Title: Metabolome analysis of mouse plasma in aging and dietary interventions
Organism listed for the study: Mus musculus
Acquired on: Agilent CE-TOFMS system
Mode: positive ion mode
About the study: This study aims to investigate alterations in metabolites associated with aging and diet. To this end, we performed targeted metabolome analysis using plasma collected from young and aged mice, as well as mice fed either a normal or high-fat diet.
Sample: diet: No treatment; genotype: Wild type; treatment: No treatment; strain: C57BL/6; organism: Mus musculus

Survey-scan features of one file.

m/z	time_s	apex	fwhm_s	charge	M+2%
107.073	1376	3.3e3	3	-	-
135.028	1377	3.4e3	23	-	-
101.013	1377	2.3e3	3	-	-
83.150	1378	2.5e3	23	-	-
67.162	1380	3.3e3	5	-	-
116.997	1380	5.2e3	5	-	-
87.080	1380	2.9e3	54	-	-
84.963	1381	2.6e3	8	-	-
64.019	1382	2.8e3	13	-	-
116.986	1384	5.2e3	7	-	-
457.354	1385	2.9e3	16	-	-
66.634	1386	4.6e3	6	-	-
68.021	1387	4.3e3	21	-	-
369.302	1388	4.6e3	20	-	-
66.832	1389	3.7e3	10	-	-
457.347	1389	2.7e3	14	-	-
116.991	1390	5.9e3	3	-	-
135.024	1390	3.9e3	9	-	-
101.013	1390	2.4e3	5	-	-
134.035	1391	2.7e3	13	-	-
64.018	1392	2.8e3	7	-	-
67.636	1394	2.2e3	9	-	-
68.997	1394	5.5e3	35	-	-
66.277	1395	7.3e3	7	-	-
66.681	1395	4.3e3	7	-	-
369.296	1396	4.6e3	13	-	-
65.996	1397	8.7e3	6	-	-
67.271	1397	2.7e3	6	-	-
197.224	1397	2.4e3	5	-	-
134.039	1398	2.7e3	31	-	-
116.986	1398	5.2e3	17	-	-
64.980	1398	2.7e3	9	-	-
153.035	1399	7.1e3	6	-	-
107.069	1400	4.3e3	40	-	-
101.009	1400	2.7e3	14	-	-
137.032	1400	2.2e3	17	-	-
311.254	1402	5.2e3	213	-	-
97.203	1402	2.4e3	7	-	-
64.886	1402	2.2e3	9	-	-
97.172	1403	4.8e3	153	-	-
83.149	1403	2.6e3	21	-	-
84.077	1403	2.4e3	39	-	-
129.029	1404	6.9e3	5	-	-
152.130	1404	3.4e3	1071	-	-
457.347	1404	2.7e3	9	-	-
67.219	1404	3.0e3	5	-	-
93.053	1406	4.0e3	21	-	-
135.028	1406	3.7e3	15	-	-
64.016	1406	3.2e3	59	-	-
153.031	1406	7.1e3	7	-	-
68.015	1406	4.1e3	6	-	-
297.246	1406	2.8e3	7	-	-
153.035	1411	7.1e3	5	-	-
75.081	1411	5.9e3	187	-	-
101.013	1411	2.2e3	12	-	-
66.376	1413	6.0e3	4	-	-
87.084	1413	2.7e3	3	-	-
135.028	1414	3.0e3	7	-	-
129.029	1416	7.2e3	9	-	-
297.239	1416	3.0e3	33	-	-
66.922	1417	3.5e3	5	-	-
67.337	1418	2.6e3	9	-	-
68.072	1418	2.5e3	5	-	-
67.451	1418	2.2e3	6	-	-
116.986	1419	5.0e3	7	-	-
84.959	1419	2.5e3	5	-	-
457.353	1420	3.2e3	54	-	-
369.302	1420	4.3e3	22	-	-
135.024	1420	3.4e3	9	-	-
68.016	1421	4.1e3	10	-	-
182.033	1422	3.6e3	21	-	-
297.246	1423	2.5e3	8	-	-
67.551	1423	2.2e3	5	-	-
87.080	1424	2.8e3	19	-	-
385.291	1424	2.6e3	61	-	-
66.842	1425	3.7e3	12	-	-
67.026	1425	3.4e3	13	-	-
101.009	1425	2.5e3	55	-	-
93.050	1426	3.8e3	38	-	-
68.022	1428	4.0e3	4	-	-
135.028	1428	3.4e3	33	-	-
67.162	1428	3.6e3	5	-	-
267.229	1429	2.5e3	53	-	-
129.033	1430	7.0e3	7	-	-
67.002	1430	3.3e3	7	-	-
68.072	1430	2.7e3	7	-	-
66.286	1431	7.3e3	5	-	-
107.069	1431	3.7e3	15	-	-
66.964	1431	3.3e3	11	-	-
83.149	1431	2.6e3	19	-	-
66.653	1432	4.4e3	5	-	-
66.823	1432	3.6e3	3	-	-
64.985	1432	2.8e3	8	-	-
66.846	1435	3.5e3	6	-	-
66.757	1436	3.9e3	4	-	-
117.010	1436	2.6e3	6	-	-
66.230	1436	8.4e3	21	-	-
87.084	1436	2.3e3	5	-	-
116.986	1438	4.7e3	18	-	-
66.300	1439	7.0e3	5	-	-
129.029	1440	7.6e3	11	-	-
66.983	1440	3.4e3	6	-	-
66.446	1444	5.3e3	3	-	-
183.211	1444	2.5e3	59	-	-
182.033	1444	3.6e3	30	-	-
297.246	1444	2.5e3	5	-	-
84.077	1446	2.3e3	108	-	-
267.229	1446	2.3e3	7	-	-
67.550	1446	2.2e3	7	-	-
87.077	1448	2.3e3	9	-	-
68.020	1450	4.1e3	25	-	-
87.042	1450	3.7e3	505	-	-
129.033	1451	7.0e3	9	-	-
87.080	1452	2.6e3	15	-	-
135.024	1453	3.5e3	10	-	-
93.052	1454	3.5e3	11	-	-
51.105	1454	2.3e3	23	-	-
68.071	1455	2.4e3	7	-	-
66.277	1456	7.6e3	6	-	-
253.215	1456	2.2e3	170	-	-
66.813	1456	3.5e3	5	-	-
67.380	1456	2.5e3	8	-	-
267.228	1456	2.2e3	6	-	-
68.023	1457	4.2e3	7	-	-
297.239	1457	3.0e3	24	-	-
64.956	1457	2.4e3	4	-	-
421.354	1458	2.6e3	863	-	-
66.502	1458	5.4e3	7	-	-
67.238	1458	2.8e3	6	-	-
197.224	1458	2.4e3	5	-	-
182.033	1459	3.0e3	5	-	-
153.031	1460	7.2e3	17	-	-
117.010	1460	2.7e3	5	-	-
64.980	1460	2.7e3	11	-	-
116.986	1461	4.5e3	7	-	-
87.080	1461	2.5e3	24	-	-
197.229	1461	2.3e3	74	-	-
68.018	1462	4.1e3	13	-	-
153.036	1462	7.2e3	9	-	-
297.245	1463	2.7e3	10	-	-
64.019	1464	2.8e3	8	-	-
67.266	1464	2.7e3	5	-	-
93.050	1465	3.5e3	33	-	-
129.033	1466	7.7e3	9	-	-
66.484	1466	5.2e3	5	-	-
425.220	1467	6.6e3	9	-	-
195.019	1468	2.4e3	8	-	-
429.320	1468	2.2e3	117	-	-
165.063	1469	7.0e3	126	-	-
101.009	1469	2.7e3	31	-	-
267.228	1469	2.5e3	11	-	-
165.015	1470	2.7e3	113	-	-
197.224	1470	2.4e3	13	-	-
84.962	1470	2.8e3	19	-	-
66.653	1471	4.2e3	5	-	-
137.032	1471	2.4e3	59	-	-
162.991	1472	4.8e3	73	-	-
182.033	1472	3.0e3	7	-	-
153.035	1474	7.3e3	4	-	-
67.446	1474	2.4e3	5	-	-
267.234	1475	2.4e3	18	-	-
153.031	1476	6.8e3	6	-	-
116.986	1476	4.3e3	7	-	-
162.995	1477	3.7e3	8	-	-
84.959	1477	2.3e3	8	-	-
107.069	1478	4.1e3	42	-	-
107.073	1478	3.4e3	10	-	-
165.015	1478	2.6e3	9	-	-
122.059	1480	2.5e3	263	-	-
267.228	1480	2.4e3	7	-	-
116.996	1481	5.0e3	7	-	-
64.016	1481	2.9e3	25	-	-
297.239	1481	2.7e3	21	-	-
51.105	1482	2.3e3	14	-	-
129.029	1482	7.3e3	12	-	-
66.253	1484	7.7e3	4	-	-
385.298	1485	2.3e3	5	-	-
182.033	1486	3.3e3	12	-	-
68.018	1487	3.9e3	4	-	-
107.069	1488	4.2e3	6	-	-
67.138	1488	4.1e3	8	-	-
83.149	1488	2.6e3	8	-	-
297.245	1488	2.5e3	6	-	-
153.031	1490	6.8e3	12	-	-
67.579	1490	2.2e3	4	-	-
162.991	1491	5.1e3	49	-	-
425.213	1492	6.1e3	12	-	-
66.747	1492	3.8e3	6	-	-
84.962	1492	2.8e3	44	-	-
129.033	1493	7.2e3	30	-	-
107.073	1493	3.2e3	5	-	-
66.771	1494	3.8e3	5	-	-
275.259	1494	2.2e3	311	-	-
67.026	1494	3.0e3	5	-	-
51.107	1495	2.2e3	6	-	-
67.635	1495	2.2e3	4	-	-
66.474	1496	5.5e3	7	-	-
182.033	1496	3.5e3	65	-	-
165.014	1496	2.6e3	22	-	-
107.069	1496	3.9e3	16	-	-
